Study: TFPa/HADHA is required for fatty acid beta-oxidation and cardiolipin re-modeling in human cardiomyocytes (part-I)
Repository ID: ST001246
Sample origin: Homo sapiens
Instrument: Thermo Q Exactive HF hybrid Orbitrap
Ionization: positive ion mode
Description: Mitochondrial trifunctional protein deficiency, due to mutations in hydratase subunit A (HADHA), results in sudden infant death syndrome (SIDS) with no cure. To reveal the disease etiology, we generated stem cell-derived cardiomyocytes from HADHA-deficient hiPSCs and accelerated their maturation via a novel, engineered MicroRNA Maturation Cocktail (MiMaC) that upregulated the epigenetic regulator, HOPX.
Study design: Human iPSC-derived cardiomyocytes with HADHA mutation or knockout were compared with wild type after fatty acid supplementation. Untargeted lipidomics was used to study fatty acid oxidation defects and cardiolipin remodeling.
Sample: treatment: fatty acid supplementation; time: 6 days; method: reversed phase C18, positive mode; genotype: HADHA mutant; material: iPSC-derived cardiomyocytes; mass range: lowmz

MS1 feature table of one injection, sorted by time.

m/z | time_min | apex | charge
214.102 | 3.01 | 7.3e5 | -
464.316 | 3.01 | 2.5e5 | -
225.209 | 3.02 | 1.9e5 | -
256.820 | 3.02 | 1.8e5 | -
187.062 | 3.02 | 5.9e5 | -
510.437 | 3.02 | 1.9e5 | -
199.181 | 3.02 | 1.5e5 | -
135.084 | 3.03 | 3.2e5 | -
395.277 | 3.04 | 4.1e5 | 1
216.923 | 3.04 | 3.0e5 | -
466.410 | 3.04 | 2.4e5 | 1
226.951 | 3.04 | 2.2e5 | -
339.287 | 3.05 | 5.6e5 | 1
211.194 | 3.05 | 2.7e5 | -
214.099 | 3.05 | 6.6e5 | -
214.105 | 3.05 | 3.9e5 | -
160.023 | 3.05 | 3.3e5 | -
317.115 | 3.05 | 2.8e5 | 1
323.196 | 3.05 | 2.4e5 | -
579.293 | 3.05 | 2.3e5 | -
164.920 | 3.05 | 2.1e5 | -
422.384 | 3.06 | 2.6e5 | -
303.147 | 3.06 | 1.5e5 | -
164.930 | 3.07 | 2.1e5 | -
431.313 | 3.07 | 2.0e5 | -
329.353 | 3.08 | 3.4e5 | -
344.327 | 3.08 | 3.1e5 | -
378.357 | 3.08 | 2.2e5 | -
589.564 | 3.08 | 5.4e5 | -
328.332 | 3.08 | 2.6e5 | -
141.893 | 3.08 | 2.3e5 | -
371.399 | 3.08 | 2.1e5 | -
497.377 | 3.08 | 1.7e5 | -
325.321 | 3.09 | 1.3e6 | 1
236.167 | 3.09 | 1.2e6 | 1
206.089 | 3.09 | 6.1e5 | -
344.352 | 3.09 | 4.8e5 | -
301.321 | 3.09 | 2.0e5 | -
281.165 | 3.10 | 5.2e5 | -
682.597 | 3.10 | 3.9e5 | -
405.318 | 3.10 | 3.4e5 | -
537.209 | 3.10 | 2.2e5 | -
140.068 | 3.10 | 2.2e5 | -
539.206 | 3.10 | 1.8e5 | -
489.280 | 3.11 | 1.5e6 | 1
480.254 | 3.11 | 8.0e5 | -
300.144 | 3.11 | 5.4e5 | -
387.279 | 3.11 | 5.0e5 | -
265.252 | 3.11 | 4.1e5 | -
541.249 | 3.11 | 2.5e5 | -
258.097 | 3.11 | 2.4e5 | -
482.252 | 3.11 | 2.3e5 | -
551.250 | 3.11 | 1.7e5 | -
483.263 | 3.12 | 3.3e5 | -
597.165 | 3.12 | 2.1e5 | -
937.511 | 3.12 | 2.0e5 | -
443.348 | 3.13 | 1.2e6 | 1
156.113 | 3.13 | 1.1e6 | -
503.457 | 3.13 | 5.8e5 | 1
500.430 | 3.13 | 4.8e5 | 1
458.384 | 3.13 | 1.7e5 | -
196.159 | 3.13 | 1.6e5 | -
481.247 | 3.14 | 1.0e6 | -
129.102 | 3.14 | 6.0e5 | -
486.415 | 3.14 | 5.0e5 | 1
192.138 | 3.14 | 3.1e5 | -
506.270 | 3.14 | 2.6e5 | -
935.511 | 3.14 | 2.0e5 | -
279.176 | 3.14 | 1.9e5 | -
595.167 | 3.14 | 2.9e5 | -
130.162 | 3.14 | 2.1e5 | -
472.400 | 3.14 | 2.1e5 | -
811.569 | 3.15 | 1.8e5 | 1
355.368 | 3.17 | 2.3e5 | -
279.177 | 3.17 | 1.7e5 | -
332.292 | 3.17 | 5.5e5 | 1
214.109 | 3.17 | 1.8e5 | -
401.341 | 3.18 | 1.9e5 | -
146.063 | 3.18 | 1.8e5 | -
213.231 | 3.19 | 1.6e5 | -
449.398 | 3.20 | 1.2e6 | 1
200.074 | 3.20 | 4.2e5 | -
198.177 | 3.20 | 2.3e5 | -
338.232 | 3.20 | 2.1e5 | -
489.391 | 3.20 | 8.7e5 | 1
164.930 | 3.20 | 2.0e5 | -
190.050 | 3.20 | 2.0e5 | -
411.340 | 3.20 | 1.6e5 | -
362.342 | 3.21 | 3.3e5 | -
214.953 | 3.21 | 1.6e5 | -
434.305 | 3.21 | 1.5e5 | -
302.144 | 3.22 | 1.5e6 | 1
132.138 | 3.22 | 3.9e5 | -
226.951 | 3.22 | 3.1e5 | -
131.162 | 3.23 | 1.5e6 | -
489.313 | 3.23 | 5.1e5 | -
576.417 | 3.23 | 3.4e5 | -
269.226 | 3.23 | 3.1e5 | 1
534.370 | 3.23 | 2.4e5 | -
511.294 | 3.23 | 2.3e5 | -
382.301 | 3.23 | 2.1e5 | -
298.310 | 3.24 | 3.2e5 | -
323.196 | 3.24 | 2.5e5 | -
528.326 | 3.24 | 1.8e5 | -
214.100 | 3.24 | 6.4e5 | -
254.824 | 3.24 | 1.5e5 | -
420.290 | 3.25 | 5.8e5 | -
135.084 | 3.25 | 4.3e5 | -
579.293 | 3.26 | 2.2e5 | 1
164.920 | 3.26 | 2.1e5 | -
131.162 | 3.27 | 1.5e6 | -
380.279 | 3.27 | 9.7e5 | -
325.220 | 3.27 | 6.8e5 | -
209.081 | 3.27 | 5.7e5 | -
352.248 | 3.27 | 3.6e5 | -
211.193 | 3.27 | 3.5e5 | -
691.418 | 3.27 | 3.2e5 | 1
167.034 | 3.27 | 2.4e5 | -
803.542 | 3.27 | 1.7e5 | 1
492.404 | 3.28 | 1.0e6 | 1
336.326 | 3.28 | 5.0e5 | -
191.070 | 3.28 | 4.4e5 | -
435.322 | 3.28 | 4.2e5 | 1
216.923 | 3.28 | 4.0e5 | -
568.378 | 3.28 | 3.5e5 | 1
429.240 | 3.28 | 3.3e5 | -
517.473 | 3.28 | 3.2e5 | 1
225.209 | 3.28 | 3.0e5 | -
464.373 | 3.28 | 2.9e5 | -
342.168 | 3.28 | 2.2e5 | -
515.457 | 3.28 | 2.1e5 | -
256.820 | 3.28 | 1.9e5 | -
447.383 | 3.28 | 1.8e5 | -
265.143 | 3.28 | 1.8e5 | -
256.227 | 3.28 | 1.7e5 | -
196.159 | 3.28 | 1.6e5 | -
454.293 | 3.28 | 1.5e5 | -
505.473 | 3.28 | 1.5e6 | 1
489.441 | 3.28 | 1.6e5 | -
317.115 | 3.29 | 3.4e5 | -
259.147 | 3.29 | 1.8e5 | -
214.031 | 3.29 | 1.5e5 | -
628.195 | 3.30 | 1.7e6 | 1
214.101 | 3.30 | 6.8e5 | -
188.055 | 3.30 | 3.8e5 | -
164.136 | 3.30 | 3.5e5 | -
130.162 | 3.30 | 2.4e5 | -
206.894 | 3.30 | 1.7e5 | -
353.266 | 3.30 | 1.6e5 | -
439.319 | 3.30 | 1.5e5 | -
214.080 | 3.31 | 8.6e5 | -
214.074 | 3.31 | 3.4e5 | -
214.109 | 3.31 | 2.3e5 | -
214.147 | 3.31 | 1.7e5 | -
214.105 | 3.32 | 3.1e5 | -
214.070 | 3.32 | 1.8e5 | -
945.443 | 3.32 | 1.6e5 | -
916.408 | 3.33 | 3.4e5 | 2
221.338 | 3.34 | 1.7e6 | 2
225.601 | 3.34 | 1.3e6 | -
225.845 | 3.34 | 1.2e6 | -
893.881 | 3.34 | 1.1e6 | 2
221.345 | 3.34 | 1.0e6 | -
221.588 | 3.34 | 9.5e5 | -
958.456 | 3.34 | 7.8e5 | 1
225.852 | 3.34 | 7.7e5 | -
870.342 | 3.34 | 6.6e5 | -
221.595 | 3.34 | 5.8e5 | -
903.480 | 3.34 | 5.7e5 | -
1000.502 | 3.34 | 5.0e5 | 1
225.719 | 3.34 | 3.5e5 | -
928.409 | 3.34 | 3.2e5 | -
929.405 | 3.34 | 8.9e5 | -
808.330 | 3.34 | 2.6e5 | -
943.420 | 3.34 | 2.4e5 | -
975.335 | 3.34 | 2.3e5 | -
907.850 | 3.35 | 1.5e6 | 1
547.458 | 3.35 | 7.1e5 | -
944.438 | 3.35 | 3.9e5 | -
965.308 | 3.36 | 4.2e5 | -
617.536 | 3.36 | 2.4e5 | -
919.388 | 3.36 | 1.7e5 | -
138.091 | 3.37 | 2.1e5 | -
352.248 | 3.37 | 2.9e5 | -
515.457 | 3.37 | 1.9e5 | -
317.115 | 3.38 | 2.7e5 | -
381.298 | 3.38 | 2.3e5 | -
681.996 | 3.38 | 1.6e5 | -
279.177 | 3.38 | 1.5e5 | -
124.087 | 3.39 | 3.4e5 | -
659.481 | 3.40 | 2.0e5 | 2
218.120 | 3.40 | 2.0e5 | -
180.159 | 3.40 | 4.1e5 | -
170.096 | 3.40 | 2.7e5 | -
481.253 | 3.40 | 2.5e5 | -
214.109 | 3.40 | 2.0e5 | -
473.221 | 3.40 | 2.0e5 | -
637.970 | 3.40 | 1.9e5 | -
450.357 | 3.41 | 1.3e6 | 1
209.081 | 3.41 | 1.3e6 | 1
167.034 | 3.41 | 1.3e6 | -
191.070 | 3.41 | 1.2e6 | 1
798.587 | 3.41 | 1.1e6 | 1
454.293 | 3.41 | 1.0e6 | 1
490.425 | 3.41 | 9.4e5 | 1
121.028 | 3.41 | 7.3e5 | -
471.225 | 3.41 | 5.4e5 | -
261.148 | 3.41 | 5.1e5 | -
505.473 | 3.41 | 3.5e5 | -
422.326 | 3.41 | 3.4e5 | -
819.516 | 3.41 | 2.0e5 | -
131.162 | 3.42 | 1.6e6 | -
503.457 | 3.42 | 1.3e6 | 1
691.418 | 3.42 | 1.2e6 | 1
615.455 | 3.42 | 2.6e5 | 2
449.337 | 3.42 | 2.6e5 | -
593.442 | 3.43 | 2.7e5 | 2
312.326 | 3.43 | 2.7e5 | -
388.342 | 3.43 | 2.1e5 | -
371.315 | 3.44 | 8.9e5 | 1
571.429 | 3.44 | 4.1e5 | 2
471.380 | 3.45 | 2.3e5 | -
448.390 | 3.45 | 2.2e5 | -
470.372 | 3.45 | 2.1e5 | -
368.425 | 3.46 | 7.1e5 | 1
425.446 | 3.46 | 4.0e5 | -
549.416 | 3.46 | 3.7e5 | 2
568.192 | 3.46 | 2.7e5 | 1
164.920 | 3.46 | 2.3e5 | -
441.334 | 3.46 | 1.9e5 | -
350.342 | 3.46 | 1.9e5 | -
130.163 | 3.46 | 1.8e5 | -
658.442 | 3.46 | 1.5e5 | -
916.411 | 3.46 | 2.3e5 | -
515.457 | 3.46 | 2.1e5 | -
527.403 | 3.47 | 2.8e5 | 2
487.375 | 3.47 | 1.9e5 | -
395.313 | 3.48 | 3.2e5 | 1
447.383 | 3.48 | 2.1e5 | -
390.357 | 3.48 | 2.1e5 | -
505.390 | 3.48 | 1.8e5 | 2
458.421 | 3.48 | 1.7e5 | -
531.488 | 3.50 | 2.9e5 | -
142.004 | 3.50 | 1.9e5 | -
483.376 | 3.51 | 2.0e5 | 2
256.821 | 3.51 | 1.8e5 | -
409.378 | 3.52 | 3.4e5 | 1
198.177 | 3.52 | 2.3e5 | -
461.363 | 3.53 | 6.0e5 | -
548.467 | 3.53 | 3.0e5 | 1
210.058 | 3.53 | 1.9e5 | -
517.473 | 3.54 | 1.7e6 | 1
225.209 | 3.54 | 2.3e5 | -
364.357 | 3.55 | 1.1e6 | 1
505.473 | 3.56 | 1.8e5 | -
226.951 | 3.56 | 3.3e5 | -
367.318 | 3.56 | 2.5e5 | -
579.292 | 3.56 | 2.0e5 | 1
236.073 | 3.57 | 7.3e5 | 1
211.193 | 3.57 | 2.9e5 | -
214.080 | 3.58 | 8.6e5 | -
214.102 | 3.58 | 8.0e5 | -
214.105 | 3.58 | 3.8e5 | -
160.023 | 3.58 | 3.5e5 | -
214.070 | 3.58 | 2.6e5 | -
254.824 | 3.58 | 1.8e5 | -
302.144 | 3.59 | 1.7e6 | 1
684.497 | 3.59 | 1.1e6 | 1
317.115 | 3.59 | 3.9e5 | 1
164.930 | 3.59 | 2.0e5 | -
342.167 | 3.59 | 2.0e5 | -
519.488 | 3.60 | 6.7e5 | 1
334.308 | 3.60 | 3.7e5 | 1
381.298 | 3.60 | 3.1e5 | -
146.063 | 3.60 | 2.0e5 | -
435.394 | 3.60 | 1.8e5 | -
399.431 | 3.60 | 1.6e5 | -
543.489 | 3.60 | 1.5e5 | -
455.409 | 3.61 | 2.1e5 | 1
206.894 | 3.61 | 1.9e5 | -
477.392 | 3.61 | 1.7e5 | -
706.478 | 3.61 | 1.6e5 | -
485.360 | 3.61 | 1.6e5 | -
371.240 | 3.62 | 2.8e5 | 1
156.113 | 3.63 | 1.1e6 | 1
463.378 | 3.63 | 2.4e5 | -
279.177 | 3.63 | 1.8e5 | -
214.147 | 3.63 | 1.6e5 | -
236.167 | 3.63 | 9.5e5 | 1
129.102 | 3.63 | 5.4e5 | -
382.379 | 3.63 | 5.4e5 | 1
216.923 | 3.63 | 4.1e5 | -
459.302 | 3.63 | 3.4e5 | -
140.068 | 3.63 | 2.4e5 | -
550.393 | 3.63 | 2.0e5 | -
476.329 | 3.64 | 6.1e5 | 1
675.676 | 3.64 | 5.8e5 | 1
546.407 | 3.64 | 3.7e5 | 1
398.374 | 3.64 | 2.1e5 | -
560.422 | 3.64 | 1.7e5 | -
383.399 | 3.65 | 3.9e5 | 1
342.168 | 3.66 | 2.0e5 | -
131.162 | 3.67 | 1.7e6 | -
702.214 | 3.67 | 1.2e6 | -
548.468 | 3.67 | 1.1e6 | 1
703.214 | 3.67 | 9.0e5 | 1
506.420 | 3.67 | 7.1e5 | 1
483.344 | 3.67 | 7.0e5 | 1
517.473 | 3.67 | 6.4e5 | -
562.483 | 3.67 | 5.8e5 | 1
188.055 | 3.67 | 4.0e5 | -
533.504 | 3.69 | 7.6e5 | 1
472.112 | 3.69 | 5.9e5 | -
471.105 | 3.69 | 5.8e5 | -
473.101 | 3.69 | 3.4e5 | -
474.110 | 3.70 | 3.4e5 | -
429.240 | 3.70 | 2.9e5 | -
130.164 | 3.70 | 1.5e5 | -
213.231 | 3.71 | 1.5e5 | -
135.084 | 3.72 | 4.1e5 | -
518.476 | 3.72 | 2.4e5 | -
279.145 | 3.72 | 1.7e5 | -
156.113 | 3.73 | 9.1e5 | -
691.418 | 3.73 | 3.5e5 | -
214.070 | 3.73 | 2.4e5 | -
130.164 | 3.73 | 1.7e5 | -
214.112 | 3.73 | 1.7e5 | -
196.179 | 3.73 | 1.6e5 | -
131.162 | 3.73 | 1.7e6 | -
463.378 | 3.74 | 3.6e5 | -
836.543 | 3.75 | 2.1e5 | 1
901.345 | 3.76 | 1.5e6 | 1
918.371 | 3.76 | 1.5e6 | 1
923.327 | 3.76 | 1.2e6 | 1
988.450 | 3.76 | 7.8e5 | 1
946.402 | 3.76 | 5.6e5 | 1
1002.465 | 3.76 | 3.2e5 | 1
465.376 | 3.76 | 2.1e5 | -
612.404 | 3.76 | 1.5e5 | 1
463.353 | 3.78 | 1.5e5 | -
645.567 | 3.79 | 2.6e5 | -
710.534 | 3.79 | 2.3e5 | -
441.297 | 3.80 | 1.8e6 | 1
464.373 | 3.80 | 1.0e6 | -
575.489 | 3.80 | 8.6e5 | 1
520.436 | 3.80 | 3.2e5 | -
553.407 | 3.80 | 2.4e5 | 1
579.293 | 3.80 | 2.4e5 | -
303.147 | 3.80 | 2.1e5 | -
558.463 | 3.80 | 1.5e5 | -
368.153 | 3.80 | 1.5e5 | -
254.824 | 3.80 | 1.5e5 | -
214.102 | 3.80 | 7.6e5 | -
142.004 | 3.80 | 1.8e5 | -
545.504 | 3.82 | 5.1e5 | 1
496.400 | 3.83 | 2.4e5 | -
214.067 | 3.83 | 1.5e5 | -
812.544 | 3.84 | 3.5e5 | 1
817.498 | 3.84 | 2.5e5 | -
361.273 | 3.84 | 2.2e5 | -
131.162 | 3.85 | 1.7e6 | -
582.394 | 3.85 | 3.3e5 | 1
719.569 | 3.85 | 2.2e5 | 1
531.488 | 3.86 | 5.7e5 | 1
533.504 | 3.86 | 2.4e5 | -
214.074 | 3.87 | 3.3e5 | -
838.559 | 3.87 | 1.7e5 | 1
480.405 | 3.88 | 4.1e5 | 1
550.483 | 3.88 | 2.6e5 | -
463.378 | 3.88 | 1.8e5 | -
337.274 | 3.89 | 8.6e5 | 1
788.544 | 3.89 | 5.5e5 | 1
642.210 | 3.89 | 4.8e5 | 1
793.499 | 3.89 | 4.7e5 | 1
447.383 | 3.89 | 4.4e5 | 1
815.481 | 3.89 | 2.7e5 | 1
776.579 | 3.89 | 2.4e5 | 1
771.517 | 3.89 | 2.2e5 | 1
839.480 | 3.89 | 1.8e5 | 1
339.345 | 3.90 | 1.8e5 | -
214.032 | 3.90 | 1.6e5 | -
213.231 | 3.91 | 1.6e5 | -
214.953 | 3.92 | 1.8e5 | -
636.496 | 3.93 | 1.7e6 | 1
559.520 | 3.93 | 1.7e5 | 1
658.479 | 3.93 | 1.5e5 | 1
214.105 | 3.94 | 4.0e5 | -
196.159 | 3.94 | 1.6e5 | -
496.400 | 3.96 | 6.5e5 | 1
433.331 | 3.96 | 4.6e5 | 1
135.084 | 3.96 | 4.1e5 | -
455.313 | 3.96 | 3.0e5 | -
524.431 | 3.96 | 2.5e5 | 1
566.478 | 3.96 | 1.9e5 | 1
501.355 | 3.96 | 1.9e5 | -
335.331 | 3.96 | 1.5e5 | -
463.378 | 3.97 | 1.1e6 | -
752.522 | 3.97 | 2.6e5 | 1
767.483 | 3.97 | 1.6e5 | -
196.179 | 3.97 | 1.5e5 | -
